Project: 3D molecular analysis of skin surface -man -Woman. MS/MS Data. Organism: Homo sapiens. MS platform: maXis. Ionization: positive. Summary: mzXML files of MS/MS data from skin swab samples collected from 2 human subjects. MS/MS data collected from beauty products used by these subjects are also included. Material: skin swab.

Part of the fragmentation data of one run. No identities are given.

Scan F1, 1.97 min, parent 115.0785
(110.9709, 1.00)

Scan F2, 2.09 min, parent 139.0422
(95.0436, 0.51)
(95.0572, 0.41)
(121.0367, 0.40)
(121.0630, 0.52)
(123.0815, 0.42)
(131.9278, 0.33)
(137.0622, 1.00)
(137.1049, 0.51)
(139.0431, 0.52)

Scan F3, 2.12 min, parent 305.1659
(125.9508, 0.13)
(137.0582, 1.00)
(138.0628, 0.18)
(178.0521, 0.11)
(210.0656, 0.11)
(223.1243, 0.11)
(238.0515, 0.11)
(249.0641, 0.12)
(258.0450, 0.11)
(267.0449, 0.13)

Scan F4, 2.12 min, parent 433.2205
(94.9466, 0.88)
(127.0408, 0.78)
(152.9633, 0.78)
(223.0916, 0.93)
(247.0824, 0.81)
(254.8071, 0.86)
(269.1042, 0.81)
(317.1446, 0.81)
(393.2231, 1.00)
(418.1938, 0.81)

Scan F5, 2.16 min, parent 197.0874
(95.0438, 0.31)
(123.0487, 0.29)
(125.0569, 0.44)
(133.0941, 0.29)
(138.0621, 0.35)
(140.0501, 0.32)
(149.0579, 0.34)
(151.0431, 0.33)
(181.0837, 0.36)
(195.0881, 1.00)

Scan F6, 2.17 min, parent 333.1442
(122.0337, 0.43)
(123.0376, 0.84)
(137.0595, 0.81)
(167.0706, 1.00)
(168.0706, 0.41)
(197.0599, 0.40)
(260.1306, 0.45)
(271.0986, 0.69)
(331.1362, 0.47)
(331.1928, 0.41)

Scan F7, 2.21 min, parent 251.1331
(103.0682, 0.73)
(157.0666, 0.81)
(160.0915, 0.66)
(167.0681, 0.66)
(170.9646, 0.66)
(181.0549, 0.68)
(193.1373, 0.66)
(219.0672, 1.00)
(227.0387, 0.66)
(249.1164, 0.72)

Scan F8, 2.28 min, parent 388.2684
(133.0870, 0.14)
(159.0909, 0.15)
(205.2105, 0.13)
(213.1139, 0.18)
(225.0199, 0.19)
(371.2260, 1.00)
(372.2271, 0.15)
(373.2319, 0.14)
(377.6809, 0.15)
(386.2416, 0.13)

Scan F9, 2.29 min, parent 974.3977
(111.0379, 0.24)
(185.0815, 0.48)
(219.0349, 0.18)
(281.0980, 0.27)
(317.1256, 0.23)
(347.1340, 0.26)
(496.2003, 0.61)
(501.1555, 1.00)
(672.6266, 0.21)
(750.9453, 0.21)

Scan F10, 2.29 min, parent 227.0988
(136.0490, 0.56)
(149.1014, 0.46)
(153.0891, 0.58)
(155.0684, 1.00)
(163.0392, 0.58)
(167.0604, 0.56)
(167.1453, 0.49)
(181.0871, 0.47)
(207.1471, 0.46)
(209.1205, 0.52)

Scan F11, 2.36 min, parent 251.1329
(123.0419, 0.56)
(151.0715, 0.55)
(173.0842, 1.00)
(184.0370, 0.69)
(207.0680, 0.58)
(215.0855, 0.56)
(233.0425, 0.57)
(233.0972, 0.64)
(243.1420, 0.56)
(249.1076, 0.92)

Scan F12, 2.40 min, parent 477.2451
(133.0481, 0.82)
(178.0577, 1.00)
(197.0738, 0.93)
(209.0849, 0.90)
(227.1019, 0.97)
(251.1288, 0.85)
(255.1157, 0.90)
(339.1955, 0.92)
(378.1378, 0.87)
(468.1566, 0.82)

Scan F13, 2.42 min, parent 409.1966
(124.0363, 0.77)
(209.0797, 0.68)
(227.0661, 0.54)
(250.0718, 1.00)
(295.1653, 0.44)
(317.1416, 0.42)
(351.9027, 0.46)
(367.1890, 0.42)
(393.2282, 0.42)
(399.2255, 0.42)

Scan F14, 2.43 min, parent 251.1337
(95.0892, 0.82)
(108.9963, 0.70)
(115.9976, 0.79)
(141.1025, 0.76)
(169.0886, 0.73)
(177.0527, 0.73)
(215.0711, 0.82)
(222.0380, 0.84)
(222.0914, 0.82)
(249.1057, 1.00)

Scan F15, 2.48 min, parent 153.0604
(76.0347, 0.16)
(107.0437, 0.18)
(109.0637, 0.17)
(109.0982, 0.17)
(122.0284, 0.18)
(125.0626, 1.00)
(135.0850, 0.16)
(137.0630, 0.17)
(151.0347, 0.17)
(151.0812, 0.21)

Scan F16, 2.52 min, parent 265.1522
(105.0639, 0.68)
(121.1045, 0.66)
(143.0831, 0.72)
(181.0629, 0.88)
(193.0842, 0.68)
(203.0041, 0.71)
(237.1158, 0.62)
(247.1304, 1.00)
(249.1081, 0.77)
(251.0851, 0.62)

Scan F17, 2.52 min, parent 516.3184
(97.0251, 0.13)
(163.0410, 0.13)
(266.1609, 0.15)
(267.2334, 0.16)
(283.1469, 0.19)
(307.1170, 0.14)
(349.1881, 0.13)
(499.2722, 1.00)
(500.2749, 0.50)
(501.2698, 0.17)

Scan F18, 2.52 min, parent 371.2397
(133.0845, 0.67)
(137.0559, 0.58)
(151.0420, 0.99)
(159.0682, 0.59)
(201.0522, 0.61)
(311.1083, 0.59)
(327.1995, 0.83)
(330.6540, 0.73)
(346.1427, 0.65)
(369.1910, 1.00)

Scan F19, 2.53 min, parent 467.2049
(167.0757, 0.57)
(269.1008, 0.83)
(279.1204, 0.76)
(281.1375, 0.95)
(283.1459, 1.00)
(304.0138, 0.58)
(326.1243, 0.59)
(331.7043, 0.56)
(389.0273, 0.60)
(465.2259, 0.70)

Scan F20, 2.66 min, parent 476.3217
(133.0927, 0.10)
(197.0876, 0.10)
(239.1583, 0.10)
(265.1656, 0.14)
(327.0561, 0.09)
(339.2023, 0.09)
(415.7110, 0.09)
(457.2542, 0.13)
(459.2789, 1.00)
(460.2843, 0.10)

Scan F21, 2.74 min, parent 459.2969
(133.0862, 0.97)
(177.1128, 1.00)
(206.0896, 0.54)
(221.1377, 0.86)
(225.1086, 0.54)
(265.1792, 0.77)
(327.2229, 0.63)
(353.2249, 1.00)
(429.2505, 0.56)
(457.2248, 0.56)

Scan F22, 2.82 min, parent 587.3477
(121.0936, 0.57)
(133.0829, 1.00)
(239.0865, 0.86)
(283.1788, 0.80)
(305.1635, 0.87)
(393.2065, 0.84)
(481.2566, 0.97)
(543.2991, 0.77)
(569.3347, 0.78)
(585.6221, 0.57)

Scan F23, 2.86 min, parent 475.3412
(181.0456, 0.63)
(233.0937, 0.72)
(237.0952, 0.50)
(239.0848, 0.63)
(240.0945, 0.48)
(279.1348, 0.85)
(297.1544, 1.00)
(457.3104, 0.94)
(473.1791, 0.73)
(473.2360, 0.53)

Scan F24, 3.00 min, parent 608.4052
(133.0823, 0.14)
(206.0694, 0.09)
(219.1221, 0.13)
(265.1675, 0.12)
(339.1762, 0.10)
(441.2574, 0.09)
(476.3078, 0.09)
(591.3552, 1.00)
(592.3586, 0.38)
(593.3614, 0.11)

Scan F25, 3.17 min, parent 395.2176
(167.0719, 0.45)
(186.0889, 0.69)
(187.0947, 0.44)
(230.1180, 0.52)
(274.1412, 1.00)
(275.1412, 0.46)
(289.1469, 0.49)
(296.1615, 0.49)
(349.1796, 0.67)
(393.1929, 0.98)

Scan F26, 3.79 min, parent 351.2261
(137.1330, 0.32)
(141.0550, 0.27)
(174.9403, 0.34)
(207.0920, 0.27)
(210.1667, 0.31)
(213.1111, 0.27)
(223.1364, 0.33)
(251.1323, 0.36)
(307.1870, 0.27)
(349.2024, 1.00)

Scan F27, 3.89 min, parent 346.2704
(137.0583, 0.34)
(169.1194, 0.31)
(171.0790, 0.20)
(211.1685, 0.43)
(287.0764, 0.21)
(293.2139, 0.34)
(295.2180, 0.29)
(303.1089, 0.25)
(311.2215, 1.00)
(312.2283, 0.27)

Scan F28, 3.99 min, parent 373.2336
(127.1135, 0.72)
(205.0966, 1.00)
(225.1445, 0.67)
(227.1318, 0.81)
(228.2609, 0.81)
(248.1232, 0.78)
(253.1010, 0.71)
(263.1792, 0.64)
(274.1028, 0.86)
(362.1870, 0.66)

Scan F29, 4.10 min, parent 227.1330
(91.0507, 0.50)
(134.1060, 0.50)
(161.8083, 0.51)
(188.0789, 0.54)
(193.0653, 0.49)
(193.1206, 0.51)
(208.1775, 0.51)
(209.0514, 0.54)
(209.1492, 1.00)
(225.1115, 0.61)

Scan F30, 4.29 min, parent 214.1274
(88.0580, 0.53)
(107.0498, 0.34)
(107.0869, 0.44)
(109.1002, 0.56)
(135.1196, 0.67)
(149.1328, 1.00)
(171.0945, 0.47)
(174.9953, 0.71)
(197.1124, 0.66)
(202.0862, 0.39)

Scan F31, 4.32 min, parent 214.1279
(105.0720, 1.00)
(123.0793, 0.77)
(139.1093, 0.69)
(145.0490, 0.94)
(145.1042, 0.65)
(174.0988, 0.71)
(212.1388, 0.77)

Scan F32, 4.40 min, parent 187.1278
(95.0862, 0.65)
(115.0283, 0.29)
(123.0805, 0.66)
(139.0763, 0.87)
(141.0501, 0.34)
(147.0283, 0.82)
(147.0790, 1.00)
(179.0678, 0.84)

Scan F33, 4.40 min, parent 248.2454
(105.0658, 0.43)
(107.0519, 0.48)
(127.0093, 0.44)
(146.0117, 0.50)
(156.1739, 1.00)
(173.0996, 0.49)
(179.0719, 0.47)
(205.1248, 0.42)
(220.0992, 0.67)
(246.1049, 0.67)

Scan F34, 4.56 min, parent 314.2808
(107.0828, 0.63)
(109.0670, 0.67)
(121.8701, 0.65)
(169.0857, 0.77)
(183.1200, 0.76)
(201.0212, 0.71)
(230.1136, 0.68)
(278.2489, 1.00)
(294.1602, 0.71)
(312.2144, 0.65)

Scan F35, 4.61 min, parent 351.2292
(167.1015, 0.32)
(216.0788, 0.30)
(223.0945, 0.33)
(245.1288, 0.33)
(260.1367, 0.32)
(304.2012, 0.39)
(317.2331, 0.33)
(324.1506, 0.38)
(345.1548, 0.31)
(349.1958, 1.00)

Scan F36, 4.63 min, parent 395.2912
(107.0829, 0.68)
(124.0395, 0.44)
(130.0759, 0.41)
(169.1247, 0.49)
(197.1128, 0.42)
(225.1565, 0.48)
(377.2686, 0.73)
(378.2654, 0.65)
(379.2933, 0.63)
(395.2868, 1.00)

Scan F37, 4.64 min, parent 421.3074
(265.1109, 0.27)
(291.1611, 0.27)
(303.1646, 0.27)
(363.2597, 0.29)
(375.2985, 0.29)
(398.6645, 0.28)
(405.1839, 0.25)
(419.1956, 0.38)
(419.2421, 1.00)
(419.2756, 0.59)

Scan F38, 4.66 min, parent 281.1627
(103.0338, 0.74)
(137.1236, 0.74)
(167.0553, 0.75)
(169.0936, 0.72)
(171.0661, 1.00)
(173.1025, 0.77)
(211.1313, 0.74)
(225.0872, 0.72)
(263.1307, 0.81)
(264.1518, 0.72)

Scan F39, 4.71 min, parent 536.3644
(122.9690, 0.22)
(137.0676, 0.22)
(315.1664, 0.22)
(349.2154, 0.24)
(419.2397, 0.25)
(503.2928, 0.25)
(517.3016, 0.38)
(519.3263, 0.26)
(533.3035, 1.00)
(534.3069, 0.42)

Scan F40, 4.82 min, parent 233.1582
(135.0827, 0.80)
(155.1320, 0.78)
(165.0267, 0.80)
(174.0726, 1.00)
(175.1034, 0.43)
(191.0024, 1.00)
(216.1578, 0.98)
(217.0922, 0.91)
(221.0512, 0.61)
(231.1292, 0.48)

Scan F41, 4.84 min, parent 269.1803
(154.0853, 0.16)
(167.0719, 0.17)
(216.1023, 0.16)
(223.1312, 1.00)
(224.1329, 0.33)
(233.1578, 0.16)
(235.1709, 0.18)
(259.1137, 0.19)
(260.1530, 0.17)
(267.1572, 0.48)

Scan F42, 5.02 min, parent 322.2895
(161.0550, 0.26)
(282.2582, 0.24)
(304.1686, 0.28)
(304.7626, 0.41)
(305.2626, 0.29)
(305.7665, 0.27)
(306.8418, 0.30)
(313.7685, 1.00)
(314.2677, 0.37)
(320.1917, 0.73)

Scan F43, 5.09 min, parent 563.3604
(123.0839, 0.26)
(205.1203, 0.24)
(284.8960, 0.23)
(285.1581, 0.24)
(356.2090, 0.25)
(377.2213, 0.25)
(428.1549, 0.25)
(529.1413, 0.25)
(560.7434, 0.23)
(561.3419, 1.00)

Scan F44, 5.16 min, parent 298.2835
(123.1170, 0.11)
(137.0957, 0.12)
(149.1259, 0.11)
(215.1498, 0.10)
(222.1061, 0.10)
(250.2510, 0.13)
(255.1570, 0.14)
(279.9094, 0.12)
(280.2639, 1.00)
(281.2646, 0.15)

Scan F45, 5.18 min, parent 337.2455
(132.0856, 1.00)
(218.1258, 0.61)
(245.2381, 0.78)
(274.9305, 0.68)
(275.0790, 0.66)
(281.1942, 0.63)
(308.6748, 0.82)
(317.1803, 0.63)
(335.1772, 0.72)
(335.2176, 0.86)

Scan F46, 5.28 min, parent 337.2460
(117.0632, 0.28)
(121.0982, 0.33)
(146.0938, 0.29)
(177.0209, 0.28)
(206.0842, 0.27)
(214.1381, 0.35)
(223.9817, 0.29)
(249.1464, 0.32)
(255.2080, 0.31)
(335.2165, 1.00)

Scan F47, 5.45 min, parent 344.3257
(237.2178, 0.15)
(306.2742, 0.14)
(308.2936, 1.00)
(309.2959, 0.28)
(311.2571, 0.24)
(325.2016, 0.35)
(325.2384, 0.26)
(326.3056, 0.24)
(329.2651, 0.15)
(342.3665, 0.21)

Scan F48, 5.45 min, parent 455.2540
(164.8711, 0.68)
(173.0582, 0.76)
(308.1369, 0.68)
(323.1881, 0.76)
(347.1513, 0.66)
(381.1432, 0.74)
(399.2493, 0.76)
(413.1956, 0.72)
(437.3167, 0.74)
(453.2888, 1.00)

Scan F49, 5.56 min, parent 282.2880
(96.0748, 0.78)
(133.1009, 0.78)
(137.1330, 0.85)
(175.0430, 1.00)
(178.0895, 0.93)
(225.1267, 0.83)
(226.1850, 0.74)
(242.2553, 0.89)
(255.8663, 0.87)
(265.1589, 0.96)

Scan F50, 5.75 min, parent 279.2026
(163.1149, 0.84)
(163.1454, 0.80)
(167.1376, 0.73)
(173.0580, 1.00)
(205.0937, 0.73)
(226.2088, 0.68)
(248.1263, 0.79)
(249.2184, 0.82)
(265.1717, 0.68)
(277.1855, 0.71)

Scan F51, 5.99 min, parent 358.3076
(123.0794, 0.48)
(133.0885, 0.50)
(155.0876, 0.49)
(197.0821, 0.58)
(232.1077, 0.48)
(269.2514, 0.73)
(298.2749, 0.72)
(312.2811, 0.59)
(338.3405, 1.00)
(356.3140, 0.59)

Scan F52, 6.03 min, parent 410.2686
(117.0913, 0.57)
(133.0828, 0.32)
(177.1125, 0.31)
(327.1685, 0.28)
(329.1911, 0.43)
(371.1607, 1.00)
(399.2579, 0.29)
(399.7694, 0.28)
(407.2515, 0.30)
(407.7006, 0.29)

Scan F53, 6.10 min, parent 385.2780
(132.0975, 0.68)
(177.1219, 0.72)
(180.1116, 0.62)
(243.1428, 0.62)
(283.2598, 1.00)
(293.2096, 0.68)
(349.6856, 0.61)
(358.2336, 0.66)
(358.7234, 0.82)
(376.2372, 0.63)

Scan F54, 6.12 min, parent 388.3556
(118.0861, 0.85)
(132.0995, 0.80)
(154.0979, 0.67)
(201.1176, 0.83)
(203.1463, 0.68)
(252.1714, 0.76)
(284.2616, 1.00)
(300.1612, 0.74)
(334.2472, 0.70)
(376.7153, 0.79)

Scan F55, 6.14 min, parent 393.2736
(117.9649, 0.85)
(251.1293, 0.83)
(305.1465, 1.00)
(307.1872, 0.83)
(315.1880, 0.83)
(322.9804, 0.83)
(328.1838, 0.86)
(350.1861, 0.89)
(391.1931, 0.91)
(391.2441, 0.85)

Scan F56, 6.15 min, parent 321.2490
(119.0829, 0.59)
(205.1195, 0.61)
(225.0397, 0.53)
(254.0836, 0.70)
(265.2497, 0.88)
(277.1758, 1.00)
(277.2156, 0.47)
(292.1979, 0.69)
(302.6936, 0.64)
(319.2245, 0.53)

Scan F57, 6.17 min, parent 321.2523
(91.0546, 0.38)
(123.0397, 0.32)
(128.0614, 0.26)
(162.0567, 0.28)
(265.2496, 0.35)
(275.2107, 0.28)
(287.1273, 0.34)
(295.1821, 0.32)
(298.0990, 0.37)
(319.2119, 1.00)

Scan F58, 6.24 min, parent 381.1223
(96.0885, 0.40)
(113.0182, 0.39)
(199.0792, 0.43)
(210.1552, 0.37)
(229.2032, 0.41)
(338.6603, 0.48)
(341.1811, 0.40)
(341.2178, 1.00)
(342.2145, 0.43)
(379.2408, 0.67)

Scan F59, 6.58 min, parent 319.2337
(125.0952, 0.73)
(162.0195, 0.78)
(174.0943, 1.00)
(179.1435, 0.62)
(225.0739, 0.98)
(263.0287, 0.91)
(296.2580, 0.58)
(316.1758, 0.75)
(317.0930, 0.80)
(317.2127, 0.93)

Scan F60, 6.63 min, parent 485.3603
(165.0913, 0.20)
(177.1128, 0.47)
(255.2214, 0.22)
(315.1996, 0.33)
(347.2782, 0.21)
(359.2034, 1.00)
(360.2101, 0.35)
(373.9478, 0.20)
(446.7980, 0.30)
(483.2993, 0.25)
